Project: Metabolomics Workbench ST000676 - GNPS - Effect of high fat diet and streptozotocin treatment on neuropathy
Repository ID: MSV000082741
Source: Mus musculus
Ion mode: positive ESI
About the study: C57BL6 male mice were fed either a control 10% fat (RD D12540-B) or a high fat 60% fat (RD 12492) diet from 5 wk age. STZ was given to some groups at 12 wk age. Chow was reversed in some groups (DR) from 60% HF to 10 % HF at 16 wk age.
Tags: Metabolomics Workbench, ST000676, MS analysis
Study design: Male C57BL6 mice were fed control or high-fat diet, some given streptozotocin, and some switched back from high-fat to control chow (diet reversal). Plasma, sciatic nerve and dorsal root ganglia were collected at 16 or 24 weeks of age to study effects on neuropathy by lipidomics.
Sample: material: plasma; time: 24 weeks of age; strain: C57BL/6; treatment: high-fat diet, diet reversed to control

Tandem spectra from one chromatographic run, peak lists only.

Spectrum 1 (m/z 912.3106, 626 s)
912.3146 100
608.8600 26
609.8666 22
607.8533 22
610.8738 17
611.8798 13
612.8853 8
613.8909 3
606.8457 2

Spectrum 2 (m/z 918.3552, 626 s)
613.8900 100
918.3515 90
614.8981 33
612.8848 33
615.8917 6
915.4225 4
615.5179 4

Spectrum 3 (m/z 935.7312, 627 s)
935.7396 100
853.7239 93
929.7618 12
858.7066 4
918.7695 4

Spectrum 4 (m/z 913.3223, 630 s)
913.3233 100
609.8688 39
610.8751 33
608.8623 33
611.8802 24
612.8857 14
613.8917 6
607.8579 4

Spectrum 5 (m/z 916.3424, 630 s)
916.3412 100
611.8795 63
612.8860 62
613.8923 40
610.8753 15
614.8967 7
913.4127 3

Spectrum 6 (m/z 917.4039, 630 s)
612.8861 100
613.8926 81
611.8809 26
614.8987 17

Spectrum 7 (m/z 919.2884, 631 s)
614.8962 100
613.8928 77
615.9035 16
612.8884 11

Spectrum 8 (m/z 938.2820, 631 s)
938.2768 100
919.8676 10
614.8986 3
613.8993 3
921.7950 2
589.5230 2
639.5307 2
617.5722 2
920.8621 2
615.6187 1
651.5576 1
919.2872 1
264.2632 1
880.7219 1
634.6578 1
592.5352 1
603.5374 1
88.1132 1
613.8781 1
919.3266 1
653.5622 1

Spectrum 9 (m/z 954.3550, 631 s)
954.3521 100
937.8165 6
606.5411 5
605.5419 5
847.5391 4
59.0630 4
604.5302 4
653.5637 4
632.5660 3
607.5747 3
629.5417 3
936.8160 3
654.5292 3
654.5493 3
630.5582 3
936.7808 3
341.3024 2
652.5646 2
936.8487 2
652.5144 2
630.5336 2
579.5028 2
894.2861 2
605.5228 2
607.8495 1
340.2967 1
936.8682 1
526.1896 1

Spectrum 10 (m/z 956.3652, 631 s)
956.3621 100
673.5131 5
59.0628 3
674.5197 3

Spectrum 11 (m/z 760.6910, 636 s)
760.6902 100
88.1125 51
184.0724 43
88.0764 8

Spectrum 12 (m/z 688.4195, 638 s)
369.3533 100
393.2925 10
205.0887 6
367.3446 5
219.2189 5
688.4138 4

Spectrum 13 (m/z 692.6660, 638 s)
370.3554 100
371.3590 73
369.3519 53
675.6002 4

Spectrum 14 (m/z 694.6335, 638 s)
579.5352 100
371.3591 43
694.6274 34
372.3607 33
370.3557 27
373.3639 10
369.3497 6

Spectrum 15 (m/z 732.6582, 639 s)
732.6512 100
369.3542 28
59.0628 14
385.3842 5
385.3706 3
60.0826 3
184.0721 3
386.3864 2
386.3779 2
384.3759 2

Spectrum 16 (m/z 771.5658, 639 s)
771.5624 100
343.1945 46
369.3521 15
161.1317 2

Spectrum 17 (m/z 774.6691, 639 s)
774.6805 100
102.0912 94
369.3586 35
102.1264 14
470.4279 4
60.0471 4
343.1959 4

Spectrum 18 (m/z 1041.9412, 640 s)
1041.9430 100
369.3505 35
673.5936 10
577.5151 5
603.5332 4
883.7642 2
579.5273 2

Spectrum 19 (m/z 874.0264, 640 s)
575.5046 100
574.4955 67
577.5338 65
599.5128 57
601.5168 57
856.7472 47
578.5111 27
576.4985 27
786.6150 26
600.5169 25
600.4904 23
600.5457 23
576.5258 22
855.6953 22
855.7531 22
576.4761 20
602.5084 18
602.5327 18
184.0766 18
856.7260 11
601.5374 9
786.5853 5
577.5107 4

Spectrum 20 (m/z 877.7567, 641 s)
578.5223 100
604.5387 85
577.5193 76
603.5354 58
576.5081 14
860.7820 13
580.5370 9
575.5056 8
606.5535 6
579.5341 5
875.0034 5

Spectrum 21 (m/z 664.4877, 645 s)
369.3531 100
629.5481 15
664.4928 15
629.5295 14
647.5545 11
496.2862 10
552.3378 8
608.3867 8
386.3885 4
647.5750 4

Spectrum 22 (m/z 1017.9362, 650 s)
1017.9405 100
369.3506 32
959.8058 2
649.5891 2
935.8036 2
737.6973 2

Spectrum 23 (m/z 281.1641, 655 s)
151.0284 100
150.0262 81
149.0232 57
281.1659 20
207.0923 17
206.0895 8

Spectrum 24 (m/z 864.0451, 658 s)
564.5435 100
563.5420 51
590.5596 25
846.7982 16
589.5485 12
604.5330 10
566.5544 8
592.5777 8
578.5156 5

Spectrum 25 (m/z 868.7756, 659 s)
581.5401 100
580.5374 98
579.5341 46

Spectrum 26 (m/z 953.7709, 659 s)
871.7721 100
953.7799 87

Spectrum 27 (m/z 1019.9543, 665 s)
1019.9532 100
369.3503 34
937.8246 20
737.7001 3

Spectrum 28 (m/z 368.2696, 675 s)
88.1125 100
368.2675 59
89.1156 47
90.1199 6

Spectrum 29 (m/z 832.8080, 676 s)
832.8124 100
535.5466 42
559.5457 35
561.5608 12
773.5087 11
649.5120 10
533.5344 6
184.0706 4
772.5560 3
773.4797 3
815.7740 2
263.2383 2
815.8430 2

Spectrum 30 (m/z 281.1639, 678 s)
151.0282 100
150.0264 87
149.0232 54
281.1645 22
207.0902 18
206.0882 8

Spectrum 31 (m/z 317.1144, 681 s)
317.1150 100
282.2406 9
256.9692 6
128.9528 5
256.9611 4
257.0309 3
80.9461 2
81.0722 2
88.1123 1
102.1292 1
210.9928 1
104.9914 1

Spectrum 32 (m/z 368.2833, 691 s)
88.1127 100
89.1160 50
90.1191 6
199.9648 5

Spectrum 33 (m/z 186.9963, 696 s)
104.9918 100
186.9959 48
169.9648 16
127.9538 14
145.9609 6
127.1132 6

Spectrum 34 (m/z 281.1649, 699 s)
151.0277 100
150.0259 82
149.0224 57
281.1648 24
207.0906 18
206.0888 9
205.0861 4
121.0274 4

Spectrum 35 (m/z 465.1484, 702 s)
301.1405 100
186.9958 19
465.1533 16
74.0978 11
104.9924 6
